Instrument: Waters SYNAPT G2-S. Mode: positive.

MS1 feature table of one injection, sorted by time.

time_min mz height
1.71 169.098 2.7e3
1.71 213.076 2.2e3
1.79 248.023 2.5e3
1.79 209.093 2.4e3
1.79 124.077 2.1e3
1.79 194.119 1.7e3
1.79 325.055 1.4e3
1.93 111.045 2.7e3
1.93 183.114 2.6e3
1.93 174.092 2.1e3
1.93 178.087 1.8e3
1.93 224.092 1.3e3
1.93 196.062 1.1e3
1.99 155.071 2.4e3
1.99 279.094 1.9e3
1.99 141.055 1.4e3
1.99 178.124 9.7e2
2.05 253.118 2.6e3
2.05 151.076 2.5e3
2.05 212.091 2.2e3
2.05 236.092 2.1e3
2.05 261.124 2.0e3
2.05 301.086 2.0e3
2.13 165.055 2.5e3
2.13 467.189 2.5e3
2.13 180.102 2.5e3
2.13 208.098 2.3e3
2.13 135.081 2.3e3
2.13 145.102 2.2e3
2.13 117.071 1.8e3
2.13 299.110 1.6e3
2.13 133.065 1.6e3
2.13 199.095 1.6e3
2.13 415.157 1.3e3
2.19 163.076 2.6e3
2.19 205.085 2.5e3
2.19 105.071 2.3e3
2.19 161.097 2.3e3
2.19 165.092 2.2e3
2.19 183.101 2.0e3
2.19 301.118 1.8e3
2.19 103.055 1.3e3
2.27 154.087 2.5e3
2.33 322.131 1.6e3
2.41 161.061 2.1e3
2.41 385.111 2.1e3
2.41 219.101 1.9e3
2.41 405.171 1.7e3
2.41 182.059 1.5e3
2.41 139.076 1.3e3
2.41 413.144 1.2e3
2.41 209.155 9.9e2
2.41 371.166 8.9e2
2.47 207.138 2.3e3
2.47 263.089 2.3e3
2.47 280.118 2.1e3
2.47 253.106 1.9e3
2.47 371.131 1.9e3
2.47 189.128 1.6e3
2.47 251.089 1.5e3
2.47 194.118 1.1e3
2.47 351.142 1.0e3
2.47 159.081 6.7e2
2.53 159.118 2.4e3
2.53 249.111 2.3e3
2.53 465.171 2.0e3
2.53 283.152 1.8e3
2.53 237.111 1.6e3
2.53 123.117 1.4e3
2.53 417.173 1.3e3
2.53 177.092 1.2e3
2.53 221.118 1.0e3
2.61 167.107 2.6e3
2.61 247.094 2.3e3
2.61 373.148 2.1e3
2.61 453.173 1.6e3
2.61 253.142 1.4e3
2.61 268.116 1.3e3
2.61 109.102 1.2e3
2.61 215.105 1.1e3
2.61 168.103 1.0e3
2.61 277.144 9.9e2
2.61 409.111 8.6e2
2.67 137.097 2.1e3
2.67 445.168 1.9e3
2.67 131.086 1.9e3
2.67 455.190 1.8e3
2.67 353.157 1.8e3
2.67 141.019 1.4e3
2.67 201.165 1.4e3
2.67 451.158 1.4e3
2.67 195.101 1.3e3
2.67 267.158 1.2e3
2.67 205.122 9.2e2
2.67 203.070 7.4e2
2.75 199.149 1.7e3
2.75 175.112 1.4e3
2.75 151.113 1.2e3
2.75 128.063 9.8e2
2.81 194.003 1.6e3
2.81 581.257 1.1e3
2.89 274.105 1.5e3
2.89 229.120 9.9e2
2.95 305.185 2.5e3
2.95 481.217 2.3e3
2.95 235.095 1.1e3
2.95 273.050 8.2e2
3.01 255.121 2.6e3
3.01 307.153 1.4e3
3.01 297.167 1.3e3
3.01 297.131 1.3e3
3.01 203.180 1.3e3
3.01 385.182 1.1e3
3.01 396.168 1.1e3
3.01 428.163 8.4e2
3.01 251.163 7.8e2
3.01 123.045 6.7e2
3.01 325.129 6.6e2
3.09 429.117 2.1e3
3.09 411.163 1.7e3
3.09 467.152 1.7e3
3.09 201.126 1.5e3
3.09 374.254 1.2e3
3.09 408.133 9.9e2
3.09 319.131 9.8e2
3.09 215.142 8.2e2
3.09 353.122 8.1e2
3.09 339.178 7.8e2
3.09 357.152 4.8e2
3.09 457.207 4.5e2
3.15 269.150 2.4e3
3.15 173.097 1.7e3
3.15 431.189 9.0e2
3.23 327.106 2.5e3
3.23 247.093 1.4e3
3.23 249.147 1.0e3
3.23 275.127 9.0e2
3.23 231.138 8.2e2
3.23 449.140 8.1e2
3.23 271.153 5.1e2
3.29 279.121 1.4e3
3.29 443.124 9.0e2
3.29 454.206 9.0e2
3.37 409.184 2.7e3
3.37 293.173 2.5e3
3.37 233.154 1.6e3
3.37 337.163 1.2e3
3.37 229.141 9.3e2
3.37 448.254 6.5e2
3.37 255.157 4.8e2
3.42 469.178 2.6e3
3.42 371.167 2.2e3
3.42 447.197 1.3e3
3.42 282.132 1.1e3
3.42 288.126 1.1e3
3.42 261.110 1.0e3
3.42 279.158 6.5e2
3.42 141.070 4.9e2
3.48 305.137 2.4e3
3.48 164.071 2.2e3
3.48 437.105 1.0e3
3.48 355.139 4.7e2
3.56 386.150 2.7e3
3.56 309.167 2.6e3
3.56 365.121 2.3e3
3.56 272.093 1.4e3
3.56 401.115 1.1e3
3.56 321.167 8.1e2
3.62 401.142 2.0e3
3.62 137.097 1.9e3
3.62 465.135 1.0e3
3.62 341.157 5.6e2
3.70 287.132 2.3e3
3.70 417.209 1.3e3
3.70 144.081 9.0e2
3.70 229.081 8.7e2
3.70 477.137 6.7e2
3.70 373.183 6.0e2
3.70 261.076 4.7e2
3.70 325.057 4.3e2
3.76 165.055 2.5e3
3.76 147.045 8.0e2
3.76 413.180 7.1e2
3.84 423.128 2.7e3
3.84 405.115 2.2e3
3.84 343.138 2.1e3
3.84 295.116 1.8e3
3.84 505.125 9.5e2
3.84 307.155 6.0e2
3.89 397.147 2.6e3
3.89 421.146 8.1e2
3.89 192.950 7.2e2
3.95 136.932 1.0e3
3.95 235.091 6.3e2
4.03 549.271 1.4e3
4.03 411.126 6.3e2
4.09 271.152 2.5e3
4.09 548.271 2.3e3
4.09 189.092 2.2e3
4.09 261.112 1.9e3
4.09 523.254 1.5e3
4.09 563.244 9.8e2
4.09 301.076 8.4e2
4.09 331.115 6.6e2
4.17 175.148 1.7e3
4.17 398.143 1.6e3
4.17 187.148 3.3e2
4.23 413.142 2.4e3
4.23 467.153 1.0e3
4.23 294.170 9.7e2
4.23 485.197 5.3e2
4.23 307.151 5.3e2
4.23 523.272 4.3e2
4.23 439.193 4.2e2
4.23 117.960 4.1e2
4.31 141.019 2.6e3
4.31 199.022 2.5e3
4.31 223.133 2.4e3
4.31 159.117 2.1e3
4.31 201.128 2.0e3
4.31 143.086 1.9e3
4.31 187.112 1.7e3
4.31 326.082 1.7e3
4.31 205.123 1.6e3
4.31 109.102 1.4e3
4.31 177.129 1.4e3
4.31 145.064 1.4e3
4.31 351.142 1.3e3
4.31 229.155 1.3e3
4.31 202.068 1.2e3
4.31 235.096 1.2e3
4.31 128.063 1.2e3
4.31 159.029 9.4e2
4.31 309.180 8.2e2
4.31 207.138 7.6e2
4.31 155.086 7.1e2
4.31 171.117 7.0e2
4.31 337.163 7.0e2
4.31 217.085 6.4e2
4.31 110.976 3.8e2
4.31 285.079 3.8e2
4.37 451.154 2.4e3
4.37 195.138 1.8e3
4.37 221.078 1.6e3
4.37 469.205 1.2e3
4.37 215.108 3.8e2
4.42 207.104 1.2e3
4.42 301.163 1.0e3
4.42 309.082 5.4e2
4.50 147.117 2.1e3
4.50 292.076 1.9e3
4.50 460.113 1.6e3
4.50 387.163 1.5e3
4.50 211.133 1.3e3
4.50 266.061 1.1e3
4.50 459.118 1.1e3
4.50 217.123 1.0e3
4.50 181.122 8.2e2
4.50 232.994 5.9e2
4.50 123.118 4.7e2
4.50 367.106 3.7e2
4.50 252.128 3.2e2
4.56 284.072 1.7e3
4.56 227.126 1.6e3
4.56 148.113 1.3e3
4.56 191.143 1.1e3
4.56 131.951 6.6e2
4.56 232.997 6.4e2
4.64 285.185 2.3e3
4.64 453.210 2.1e3
4.64 297.167 1.8e3
4.64 145.106 7.8e2
4.64 147.082 7.5e2
4.64 308.149 6.1e2
4.64 184.886 6.0e2
4.64 196.913 4.8e2
4.70 291.121 2.5e3
4.70 273.110 1.5e3
4.70 167.918 1.5e3
4.70 373.146 8.4e2
4.70 286.921 7.1e2
4.70 266.915 3.6e2
4.70 321.131 2.5e2
4.70 246.894 2.5e2
4.78 473.240 2.6e3
4.78 229.087 1.7e3
4.78 279.122 1.2e3
4.78 154.967 6.1e2
4.78 223.170 5.8e2
4.78 113.941 4.9e2
4.78 259.095 4.4e2
4.78 193.916 4.0e2
4.78 193.133 3.6e2
4.78 197.915 3.4e2
4.84 385.146 2.6e3
4.84 457.204 2.0e3
4.84 130.967 1.3e3
4.84 250.900 1.3e3
4.84 192.949 9.9e2
4.84 281.172 6.5e2
4.84 237.936 5.8e2
4.89 165.091 2.1e3
4.89 263.127 1.2e3
4.89 158.962 9.4e2
4.89 144.993 7.7e2
4.89 499.205 5.9e2
4.89 196.976 5.3e2
4.89 427.158 3.7e2
4.89 229.155 3.6e2
4.89 102.014 3.0e2
4.97 151.076 2.7e3
4.97 125.097 1.8e3
4.97 191.107 1.6e3
4.97 370.222 1.4e3
4.97 149.096 1.2e3
4.97 131.086 1.1e3
4.97 223.065 5.1e2
4.97 357.843 3.0e2
4.97 341.030 2.9e2
5.03 289.102 2.6e3
5.03 431.188 2.5e3
5.03 461.106 1.9e3
5.03 151.923 1.4e3
5.03 306.190 8.2e2
5.03 167.107 4.9e2
5.03 135.992 4.6e2
5.03 435.198 4.3e2
5.03 203.069 3.8e2
5.03 290.859 3.7e2
5.03 213.922 2.9e2
5.11 181.934 8.0e2
5.11 316.212 5.1e2
5.11 156.891 4.9e2
5.11 214.917 4.7e2
5.11 223.908 4.2e2
5.11 411.238 4.0e2
5.11 191.932 3.6e2
5.11 149.023 2.9e2
5.11 175.149 2.6e2
5.17 235.170 2.4e3
5.17 217.159 1.9e3
5.17 126.972 1.4e3
5.17 112.957 1.4e3
5.17 159.957 1.0e3
5.17 117.935 8.8e2
5.17 287.918 4.6e2
5.17 187.127 4.0e2
5.17 124.956 3.9e2
5.17 185.116 2.9e2
5.17 116.951 2.7e2
5.24 133.065 2.6e3
5.24 245.895 1.9e3
5.24 455.188 1.9e3
5.24 208.944 1.5e3
5.24 191.941 1.5e3
5.24 218.928 1.3e3
5.24 236.939 1.2e3
5.24 209.940 1.2e3
5.24 293.145 8.6e2
5.24 309.937 8.1e2
5.24 114.972 7.0e2
5.24 101.940 3.4e2
5.24 346.178 3.4e2
5.24 199.181 3.0e2
5.24 166.934 2.8e2
5.30 233.079 1.1e3
5.30 149.060 9.0e2
5.30 125.987 8.9e2
5.30 567.798 5.0e2
5.30 111.969 3.3e2
5.36 239.060 2.7e3
5.36 254.024 2.6e3
5.36 425.141 2.3e3
5.36 245.076 1.4e3
5.36 153.023 1.3e3
5.36 210.034 9.5e2
5.36 257.032 6.9e2
5.36 124.087 5.7e2
5.36 195.070 5.7e2
5.36 441.111 3.9e2
5.36 245.165 3.6e2
5.36 152.986 3.5e2
5.44 329.120 8.6e2
5.44 196.097 4.2e2
5.50 401.179 2.4e3
5.50 225.147 8.7e2
5.50 141.959 7.0e2
5.50 415.157 6.7e2
5.50 461.142 5.5e2
5.50 181.072 3.4e2
5.50 331.210 2.8e2
5.58 409.184 2.5e3
5.58 477.171 1.1e3
5.58 332.001 1.1e3
5.58 309.936 6.2e2
5.58 108.081 5.5e2
5.63 373.147 1.3e3
5.63 345.189 1.0e3
5.63 447.126 8.3e2
5.71 129.069 1.7e3
